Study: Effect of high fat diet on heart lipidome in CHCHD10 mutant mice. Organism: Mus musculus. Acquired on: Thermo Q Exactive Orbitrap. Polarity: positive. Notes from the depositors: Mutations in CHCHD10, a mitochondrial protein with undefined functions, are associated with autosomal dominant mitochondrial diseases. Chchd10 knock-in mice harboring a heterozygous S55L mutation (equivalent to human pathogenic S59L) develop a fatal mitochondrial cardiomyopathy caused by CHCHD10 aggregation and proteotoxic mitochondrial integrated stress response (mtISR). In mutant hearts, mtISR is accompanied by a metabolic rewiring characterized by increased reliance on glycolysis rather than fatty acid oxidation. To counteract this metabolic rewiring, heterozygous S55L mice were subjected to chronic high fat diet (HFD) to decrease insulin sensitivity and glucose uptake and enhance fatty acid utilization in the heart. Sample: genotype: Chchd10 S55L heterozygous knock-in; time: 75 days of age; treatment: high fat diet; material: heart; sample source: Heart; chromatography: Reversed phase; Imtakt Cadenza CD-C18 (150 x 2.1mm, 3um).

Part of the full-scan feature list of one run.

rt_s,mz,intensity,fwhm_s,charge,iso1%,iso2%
955,446.1194,1.1e6,16,-,-,-
955,429.0882,8.3e5,15,-,-,-
957,462.1454,3.6e6,14,1,28,20
957,818.0540,1.8e6,13,-,-,-
957,961.6731,8.5e5,23,-,-,-
958,829.0531,3.6e6,9,1,33,-
959,445.1192,3.0e6,17,-,-,-
959,825.5373,2.1e6,13,2,78,-
959,430.0879,4.0e5,7,-,-,-
960,601.5190,1.3e6,9,-,-,-
961,890.5224,1.1e6,20,-,-,-
962,806.6910,3.4e6,12,-,-,-
962,806.4224,2.2e6,13,-,-,-
962,818.5614,1.5e6,14,-,-,-
962,864.6183,1.1e6,29,-,-,-
964,790.5731,2.5e6,18,1,71,-
964,817.5599,1.5e6,13,-,-,-
964,758.5778,1.4e6,8,-,-,-
965,569.5400,2.6e6,10,-,-,-
966,904.5907,7.7e5,9,-,-,-
966,627.5342,7.5e5,13,-,-,-
967,422.7609,7.5e5,16,-,-,-
967,481.5523,2.8e5,9,-,-,-
969,888.5668,4.7e5,12,-,-,-
970,911.5599,4.1e6,12,1,47,22
970,764.5509,2.2e6,14,1,58,-
970,599.5015,4.8e5,9,-,-,-
970,575.5024,3.6e5,3,-,-,-
970,339.2885,3.4e5,13,-,-,-
972,933.5443,3.9e6,10,1,50,15
972,762.5017,3.5e6,12,1,49,-
972,870.5369,3.3e6,12,1,45,21
972,802.5941,9.2e5,9,-,-,-
972,841.5567,8.1e5,13,-,-,-
972,480.5488,7.8e5,13,-,-,-
972,778.4774,7.2e5,7,1,42,-
972,778.5375,6.1e5,9,-,-,-
972,950.5220,3.4e5,7,-,-,-
973,913.5251,2.7e6,16,1,57,20
973,531.4072,2.2e6,31,1,35,-
973,939.5403,1.0e6,9,1,65,16
973,714.5066,8.4e5,15,1,45,-
973,776.5816,5.3e5,10,1,43,-
973,553.3882,3.4e5,10,-,-,-
973,747.5112,2.9e5,9,-,-,-
973,766.5274,2.5e5,10,-,-,-
974,955.5240,6.7e5,8,-,-,-
974,777.5333,4.4e5,7,-,-,-
974,696.4939,3.2e5,8,-,-,-
974,890.6336,2.9e5,7,-,-,-
975,794.5084,4.0e6,9,1,47,15
975,810.4781,6.4e5,8,-,-,-
975,816.4871,6.1e5,8,1,42,-
975,784.4852,5.1e5,8,1,54,-
975,820.5851,2.3e5,6,-,-,-
975,745.5867,2.1e5,7,-,-,-
976,884.6115,7.6e5,19,1,50,-
976,718.5354,2.5e5,6,-,-,-
977,778.5732,1.6e6,13,1,60,-
977,820.5216,3.2e5,8,-,-,-
977,779.5393,2.3e5,6,-,-,-
977,922.5483,2.3e5,7,-,-,-
977,905.5894,2.0e5,6,-,-,-
977,632.5281,2.0e5,6,-,-,-
977,429.3716,1.9e5,10,-,-,-
979,792.5887,3.1e6,14,1,52,8
979,791.5389,7.8e5,15,-,-,-
979,813.4954,2.8e5,6,-,-,-
979,482.4039,2.3e5,6,-,-,-
979,391.7772,2.0e5,10,-,-,-
979,526.4296,2.0e5,6,-,-,-
979,445.3668,2.0e5,7,-,-,-
980,728.5179,3.9e6,9,1,48,23
980,810.5344,1.4e6,7,1,57,-
980,777.0559,5.0e5,8,2,90,-
980,798.5950,2.8e5,16,-,-,-
980,814.5701,2.6e5,6,-,-,-
980,610.1819,2.5e5,6,-,-,-
980,976.7653,2.4e5,8,-,-,-
981,522.5969,1.5e6,12,1,48,-
981,744.4929,1.1e6,8,1,53,-
981,726.0582,1.0e6,8,-,-,-
981,1076.8404,9.6e5,6,2,134,-
981,912.6365,7.9e5,7,1,42,-
981,823.5292,3.4e5,7,-,-,-
982,722.5467,8.7e5,6,2,77,-
982,880.5809,6.0e5,12,1,42,-
982,1128.3346,5.0e5,5,2,97,-
982,862.6212,3.7e5,6,-,-,-
983,787.5240,7.9e5,10,-,-,-
983,804.5881,7.0e5,12,-,-,-
984,752.5198,8.8e5,10,-,-,-
984,1151.3072,4.6e5,8,-,-,-
984,812.5401,4.3e5,13,-,-,-
986,704.6279,1.9e6,7,-,-,-
986,794.5656,1.2e6,27,1,58,-
986,704.6586,9.6e5,10,-,-,-
986,789.0306,6.0e5,8,2,109,-
986,818.6047,5.2e5,10,-,-,-
986,704.4767,5.1e5,6,-,-,-
